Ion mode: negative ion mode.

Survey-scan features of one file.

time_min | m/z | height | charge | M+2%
10.65 | 474.269 | 2.3e1 | - | -
10.66 | 114.938 | 9.1e0 | - | -
10.66 | 169.879 | 6.7e0 | - | -
10.68 | 184.887 | 7.0e0 | - | -
10.68 | 219.843 | 5.1e0 | - | -
10.68 | 132.875 | 4.1e0 | - | -
10.70 | 161.896 | 2.6e1 | - | -
10.70 | 265.145 | 9.1e0 | - | -
10.71 | 137.009 | 1.3e1 | - | -
10.71 | 320.757 | 8.1e0 | - | -
10.71 | 307.791 | 7.5e0 | - | -
10.71 | 146.942 | 7.0e0 | - | -
10.73 | 154.950 | 5.1e0 | - | -
10.75 | 143.899 | 1.2e1 | - | -
10.76 | 174.864 | 1.9e1 | - | -
10.76 | 318.751 | 7.1e0 | - | -
10.78 | 117.929 | 1.6e1 | - | -
10.80 | 144.891 | 1.8e1 | - | -
10.82 | 178.845 | 1.9e1 | - | -
10.82 | 167.875 | 5.6e0 | - | -
10.83 | 134.896 | 1.2e1 | - | -
10.83 | 103.922 | 6.1e0 | - | -
10.87 | 118.927 | 1.3e1 | - | -
10.87 | 112.988 | 9.1e0 | - | -
10.87 | 250.941 | 4.1e0 | - | -
10.88 | 114.934 | 1.0e1 | - | -
10.88 | 145.897 | 9.0e0 | - | -
10.88 | 118.941 | 3.0e0 | - | -
10.90 | 142.887 | 1.1e1 | - | -
10.93 | 117.926 | 1.5e1 | - | -
10.93 | 344.854 | 7.9e0 | - | -
10.99 | 145.901 | 8.9e0 | - | -
10.99 | 167.975 | 3.0e0 | - | -
11.00 | 144.895 | 1.9e1 | - | -
11.00 | 137.004 | 1.1e1 | - | -
11.02 | 169.872 | 6.1e0 | - | -
11.04 | 160.891 | 2.9e1 | - | -
11.04 | 112.987 | 1.4e1 | - | -
11.04 | 401.804 | 7.1e0 | - | -
11.05 | 174.862 | 1.6e1 | - | -
